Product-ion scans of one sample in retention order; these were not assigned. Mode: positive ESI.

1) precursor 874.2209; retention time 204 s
| m/e | norm. int. |
| ---: | ---: |
| 139.0403 | 1147 |
| 151.0381 | 460 |
| 153.0197 | 1126 |
| 163.0409 | 709 |
| 177.0560 | 1008 |
| 205.0491 | 4079 |
| 206.0467 | 464 |
| 229.0497 | 1780 |
| 250.1081 | 9999 |
| 251.1110 | 1881 |
| 262.1088 | 1405 |
| 274.1091 | 1961 |
| 276.1208 | 468 |
| 292.1195 | 616 |
| 333.0571 | 637 |
| 548.1561 | 510 |
| 566.1718 | 1577 |
| 567.1768 | 751 |
| 584.1860 | 489 |
| 641.1245 | 409 |
| 686.1882 | 814 |
| 687.1813 | 671 |
| 688.1832 | 434 |
| 704.2069 | 565 |
| 736.1899 | 1046 |
| 737.1822 | 717 |
| 856.1981 | 443 |
| 874.2157 | 738 |

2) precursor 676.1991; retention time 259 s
| m/e | norm. int. |
| ---: | ---: |
| 123.0448 | 539 |
| 139.0370 | 903 |
| 177.0580 | 1146 |
| 195.0880 | 1721 |
| 205.0493 | 2218 |
| 206.0551 | 709 |
| 250.1081 | 9999 |
| 251.1128 | 1091 |
| 496.1482 | 515 |
| 538.1724 | 4084 |
| 539.1767 | 867 |

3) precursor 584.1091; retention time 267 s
| m/e | norm. int. |
| ---: | ---: |
| 123.0460 | 213 |
| 137.0585 | 416 |
| 139.0067 | 235 |
| 139.0394 | 9999 |
| 140.0437 | 1099 |
| 153.0157 | 432 |
| 181.0461 | 248 |
| 259.0587 | 248 |
| 261.0385 | 760 |
| 335.0455 | 336 |
| 351.0424 | 216 |
| 357.1383 | 216 |
| 363.0412 | 275 |
| 381.0528 | 269 |
| 387.1431 | 373 |
| 409.0936 | 224 |
| 427.1050 | 691 |
| 437.0549 | 259 |
| 439.0682 | 205 |
| 449.0854 | 419 |
| 465.0458 | 579 |
| 483.0617 | 1618 |
| 484.0502 | 347 |
| 501.0728 | 616 |
| 565.0551 | 261 |
| 565.1362 | 2585 |
| 566.1329 | 1008 |

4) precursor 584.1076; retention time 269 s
| m/e | norm. int. |
| ---: | ---: |
| 137.0601 | 2273 |
| 139.0392 | 9999 |
| 153.0166 | 1512 |
| 163.0395 | 760 |
| 261.0414 | 2125 |
| 271.0590 | 654 |
| 285.0234 | 725 |
| 325.0735 | 542 |
| 357.1296 | 1098 |
| 387.1512 | 845 |
| 388.1518 | 922 |
| 427.1096 | 1717 |
| 465.0454 | 584 |
| 565.1320 | 3125 |
| 566.1264 | 570 |

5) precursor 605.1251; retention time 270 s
| m/e | norm. int. |
| ---: | ---: |
| 123.0460 | 1075 |
| 137.0231 | 849 |
| 139.0405 | 1045 |
| 153.0184 | 2846 |
| 154.0222 | 401 |
| 163.0416 | 551 |
| 165.0548 | 1415 |
| 191.0340 | 9999 |
| 192.0379 | 1518 |
| 259.0610 | 1616 |
| 285.0714 | 700 |
| 286.0786 | 468 |
| 301.0689 | 5234 |
| 302.0760 | 1374 |
| 325.0702 | 659 |

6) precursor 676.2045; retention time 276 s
| m/e | norm. int. |
| ---: | ---: |
| 139.0365 | 1515 |
| 153.0171 | 622 |
| 177.0543 | 2091 |
| 178.0589 | 469 |
| 201.0598 | 486 |
| 205.0520 | 3737 |
| 206.0496 | 611 |
| 229.0490 | 972 |
| 231.0723 | 673 |
| 243.0692 | 475 |
| 250.0617 | 531 |
| 250.1080 | 9999 |
| 251.1100 | 2351 |
| 259.0615 | 571 |
| 262.1060 | 1080 |
| 274.1068 | 1723 |
| 379.0759 | 667 |
| 427.1025 | 1136 |
| 520.1653 | 594 |
| 538.1738 | 2447 |
| 539.1700 | 655 |

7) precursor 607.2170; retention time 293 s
| m/e | norm. int. |
| ---: | ---: |
| 139.0408 | 592 |
| 153.0195 | 314 |
| 395.1191 | 437 |
| 410.1349 | 4338 |
| 411.1389 | 1080 |
| 412.1370 | 300 |
| 607.2162 | 9999 |

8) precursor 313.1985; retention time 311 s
| m/e | norm. int. |
| ---: | ---: |
| 149.0599 | 674 |
| 271.1506 | 1279 |
| 313.1995 | 9999 |

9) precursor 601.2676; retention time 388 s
| m/e | norm. int. |
| ---: | ---: |
| 149.1321 | 673 |
| 337.2750 | 1881 |
| 338.2777 | 5004 |
| 339.2804 | 1164 |
| 375.2513 | 9999 |
| 376.2562 | 2186 |
| 377.2545 | 565 |
| 601.2631 | 1451 |

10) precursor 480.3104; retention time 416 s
| m/e | norm. int. |
| ---: | ---: |
| 308.2961 | 9999 |
| 309.2979 | 2268 |
| 311.2588 | 3142 |
| 312.2615 | 463 |

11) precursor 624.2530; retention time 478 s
| m/e | norm. int. |
| ---: | ---: |
| 475.9937 | 206 |
| 477.9892 | 353 |
| 540.0057 | 1007 |
| 545.2197 | 454 |
| 558.0162 | 391 |
| 573.2139 | 297 |
| 605.2412 | 660 |
| 606.2449 | 283 |
| 622.0293 | 9999 |
| 624.2554 | 296 |

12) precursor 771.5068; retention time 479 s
| m/e | norm. int. |
| ---: | ---: |
| 184.0730 | 3835 |
| 387.2903 | 531 |
| 511.3981 | 633 |
| 517.4039 | 940 |
| 609.4501 | 9999 |
| 610.3942 | 640 |
| 610.4562 | 3816 |
| 611.4505 | 749 |
| 611.4888 | 722 |
| 771.5005 | 2678 |

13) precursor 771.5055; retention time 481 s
| m/e | norm. int. |
| ---: | ---: |
| 184.0717 | 3186 |
| 211.1492 | 543 |
| 435.3395 | 524 |
| 499.3316 | 576 |
| 517.4076 | 812 |
| 535.4167 | 543 |
| 591.4398 | 720 |
| 609.4511 | 9999 |
| 610.3915 | 654 |
| 610.4543 | 4580 |
| 611.4742 | 1289 |
| 771.5031 | 3003 |

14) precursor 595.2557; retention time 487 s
| m/e | norm. int. |
| ---: | ---: |
| 133.0857 | 118 |
| 177.1135 | 79 |
| 462.2139 | 99 |
| 463.2110 | 203 |
| 479.2096 | 87 |
| 483.3740 | 86 |
| 489.2287 | 130 |
| 507.2334 | 207 |
| 508.2632 | 77 |
| 535.2377 | 2010 |
| 536.2376 | 651 |
| 537.2365 | 137 |
| 566.2134 | 122 |
| 567.2603 | 512 |
| 568.2740 | 140 |
| 595.2552 | 9999 |

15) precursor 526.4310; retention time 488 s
| m/e | norm. int. |
| ---: | ---: |
| 89.0609 | 4680 |
| 133.0865 | 9999 |
| 134.0889 | 1426 |
| 177.1126 | 4113 |
| 178.1183 | 1216 |
| 239.1509 | 962 |
| 283.1780 | 997 |
| 327.1998 | 5341 |
| 328.2047 | 1101 |
| 523.5943 | 1113 |

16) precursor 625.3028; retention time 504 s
| m/e | norm. int. |
| ---: | ---: |
| 393.9719 | 325 |
| 413.9780 | 223 |
| 455.9879 | 242 |
| 475.9933 | 370 |
| 477.9900 | 462 |
| 540.0048 | 1236 |
| 541.0046 | 233 |
| 552.2694 | 215 |
| 558.0166 | 496 |
| 622.0287 | 9999 |
| 623.0314 | 2553 |
| 625.3027 | 637 |

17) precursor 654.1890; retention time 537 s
| m/e | norm. int. |
| ---: | ---: |
| 494.1531 | 893 |
| 495.1548 | 326 |
| 496.1541 | 359 |
| 520.1339 | 242 |
| 521.1423 | 307 |
| 522.1462 | 355 |
| 523.1454 | 221 |
| 539.2424 | 899 |
| 540.2427 | 397 |
| 594.1692 | 9999 |
| 595.1724 | 4052 |
| 596.1680 | 4450 |
| 597.1713 | 1279 |
| 598.1763 | 248 |
| 654.1910 | 355 |

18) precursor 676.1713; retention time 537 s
| m/e | norm. int. |
| ---: | ---: |
| 561.2272 | 1129 |
| 562.2294 | 513 |
| 600.1572 | 9999 |
| 601.1582 | 3471 |
| 602.1568 | 4904 |
| 603.1565 | 1446 |
| 616.1469 | 359 |
| 617.1525 | 264 |
| 618.1497 | 288 |
| 637.2434 | 1146 |
| 638.2357 | 320 |
| 644.1443 | 1656 |
| 645.1484 | 867 |
| 646.1491 | 744 |
| 647.1379 | 262 |
| 676.1697 | 2124 |

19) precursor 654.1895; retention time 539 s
| m/e | norm. int. |
| ---: | ---: |
| 494.1523 | 1160 |
| 495.1571 | 416 |
| 496.1562 | 514 |
| 520.1355 | 284 |
| 521.1415 | 478 |
| 522.1486 | 388 |
| 523.1392 | 281 |
| 537.1725 | 206 |
| 539.2415 | 400 |
| 594.1677 | 9999 |
| 595.1725 | 3520 |
| 596.1672 | 4326 |
| 597.1719 | 1108 |
| 598.1666 | 216 |
| 654.1853 | 346 |

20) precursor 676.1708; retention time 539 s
| m/e | norm. int. |
| ---: | ---: |
| 184.0786 | 501 |
| 557.2536 | 1200 |
| 561.2266 | 984 |
| 579.2406 | 532 |
| 600.1543 | 9999 |
| 601.1595 | 4182 |
| 602.1577 | 4580 |
| 603.1565 | 1361 |
| 641.1734 | 470 |
| 644.1469 | 1015 |
| 646.1466 | 594 |
| 676.1708 | 1095 |

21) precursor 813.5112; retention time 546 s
| m/e | norm. int. |
| ---: | ---: |
| 146.9823 | 186 |
| 184.0737 | 3874 |
| 185.0775 | 237 |
| 334.2458 | 89 |
| 335.2630 | 95 |
| 519.2941 | 840 |
| 520.2936 | 182 |
| 535.2892 | 625 |
| 536.2952 | 190 |
| 627.5298 | 130 |
| 669.6209 | 196 |
| 670.6182 | 89 |
| 752.5303 | 90 |
| 810.5972 | 100 |
| 811.6047 | 111 |
| 813.5137 | 9999 |

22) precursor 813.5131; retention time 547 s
| m/e | norm. int. |
| ---: | ---: |
| 125.0012 | 127 |
| 184.0733 | 4321 |
| 185.0759 | 243 |
| 317.2138 | 112 |
| 333.2518 | 109 |
| 335.2544 | 169 |
| 519.2919 | 662 |
| 520.2986 | 164 |
| 535.2920 | 853 |
| 536.2951 | 139 |
| 627.5391 | 95 |
| 628.5355 | 134 |
| 669.6226 | 264 |
| 670.6235 | 124 |
| 676.1697 | 107 |
| 698.1549 | 127 |
| 751.5159 | 130 |
| 752.5242 | 98 |
| 810.6003 | 194 |
| 811.4871 | 92 |
| 811.5975 | 109 |
| 813.5110 | 9999 |

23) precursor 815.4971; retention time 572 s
| m/e | norm. int. |
| ---: | ---: |
| 184.0740 | 9999 |
| 185.0767 | 643 |
| 239.2371 | 255 |
| 241.1969 | 210 |
| 259.2076 | 1268 |
| 260.2095 | 213 |
| 313.2747 | 1079 |
| 314.2795 | 227 |
| 333.2410 | 510 |
| 589.4869 | 431 |
| 591.4926 | 209 |
| 813.5182 | 278 |

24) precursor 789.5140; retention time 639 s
| m/e | norm. int. |
| ---: | ---: |
| 184.0739 | 9999 |
| 185.0737 | 576 |
| 190.9024 | 403 |
| 284.8140 | 273 |
| 505.2900 | 203 |
| 511.2911 | 492 |
| 533.2692 | 679 |
| 613.4778 | 266 |
| 787.5338 | 684 |
| 789.5129 | 7177 |

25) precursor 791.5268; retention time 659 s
| m/e | norm. int. |
| ---: | ---: |
| 184.0735 | 3591 |
| 185.0750 | 530 |
| 190.9044 | 543 |
| 313.2756 | 255 |
| 511.2853 | 712 |
| 535.2867 | 1305 |
| 536.2879 | 411 |
| 615.5057 | 510 |
| 789.6244 | 298 |
| 791.5298 | 9999 |

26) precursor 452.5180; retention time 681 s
| m/e | norm. int. |
| ---: | ---: |
| 452.5191 | 9999 |

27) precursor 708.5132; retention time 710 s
| m/e | norm. int. |
| ---: | ---: |
| 439.2020 | 1044 |
| 440.2014 | 316 |
| 495.2669 | 5815 |
| 496.2675 | 1795 |
| 551.3293 | 7446 |
| 552.3331 | 3628 |
| 553.3397 | 842 |
| 607.3926 | 9999 |
| 608.3955 | 3889 |
| 609.3968 | 807 |
| 663.4537 | 8056 |
| 664.4564 | 4668 |
| 665.4614 | 839 |
| 708.5133 | 312 |

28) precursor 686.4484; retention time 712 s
| m/e | norm. int. |
| ---: | ---: |
| 135.0023 | 373 |
| 481.3091 | 415 |
| 533.3246 | 336 |
| 670.7827 | 562 |
| 671.1177 | 365 |
| 671.4449 | 403 |
| 683.4340 | 361 |
| 686.4471 | 9999 |

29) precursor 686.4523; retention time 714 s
| m/e | norm. int. |
| ---: | ---: |
| 394.2492 | 311 |
| 417.2516 | 503 |
| 475.2831 | 303 |
| 670.7823 | 587 |
| 671.1115 | 387 |
| 683.4457 | 547 |
| 686.4510 | 9999 |

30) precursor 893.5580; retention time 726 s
| m/e | norm. int. |
| ---: | ---: |
| 538.2308 | 217 |
| 539.2424 | 9999 |
| 540.2463 | 3764 |
| 541.2473 | 658 |
| 542.2495 | 211 |
| 583.2302 | 435 |
| 614.2507 | 474 |
| 615.2570 | 2749 |
| 616.2599 | 1273 |
| 617.2643 | 265 |
| 893.5569 | 3845 |

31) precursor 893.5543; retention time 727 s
| m/e | norm. int. |
| ---: | ---: |
| 539.2429 | 9999 |
| 540.2479 | 3691 |
| 541.2487 | 603 |
| 583.2326 | 322 |
| 614.2490 | 442 |
| 615.2585 | 3195 |
| 616.2623 | 1214 |
| 893.5543 | 3908 |

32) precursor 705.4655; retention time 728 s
| m/e | norm. int. |
| ---: | ---: |
| 417.2555 | 469 |
| 423.2517 | 430 |
| 481.3063 | 452 |
| 690.1249 | 441 |
| 705.4651 | 9999 |

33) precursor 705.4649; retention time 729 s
| m/e | norm. int. |
| ---: | ---: |
| 423.2692 | 713 |
| 452.2872 | 684 |
| 475.2903 | 695 |
| 481.2997 | 446 |
| 481.8080 | 562 |
| 690.1381 | 632 |
| 690.4675 | 1321 |
| 690.7971 | 684 |
| 691.1426 | 777 |
| 705.4638 | 9999 |

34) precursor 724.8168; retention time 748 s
| m/e | norm. int. |
| ---: | ---: |
| 319.2258 | 655 |
| 423.2668 | 610 |
| 685.4486 | 967 |
| 710.1456 | 1112 |
| 724.8120 | 9999 |

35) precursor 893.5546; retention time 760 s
| m/e | norm. int. |
| ---: | ---: |
| 538.2288 | 207 |
| 539.1511 | 289 |
| 539.2423 | 9999 |
| 540.2462 | 4597 |
| 541.2500 | 619 |
| 570.2603 | 240 |
| 583.2330 | 566 |
| 614.2603 | 221 |
| 615.2577 | 4960 |
| 616.2603 | 2282 |
| 617.2719 | 531 |
| 893.5552 | 7289 |

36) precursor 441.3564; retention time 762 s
| m/e | norm. int. |
| ---: | ---: |
| 438.5039 | 7631 |
| 439.5090 | 4021 |
| 441.3570 | 9999 |

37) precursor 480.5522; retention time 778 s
| m/e | norm. int. |
| ---: | ---: |
| 480.5510 | 9999 |

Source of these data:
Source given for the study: food metagenome
MS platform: maXis
Study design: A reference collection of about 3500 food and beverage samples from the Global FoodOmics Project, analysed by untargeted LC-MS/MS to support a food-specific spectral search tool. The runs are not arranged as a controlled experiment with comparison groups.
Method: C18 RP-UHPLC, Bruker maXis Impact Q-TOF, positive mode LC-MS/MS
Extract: ethanol
Material: food and beverage
Data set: Global Foodomics dataset 3500
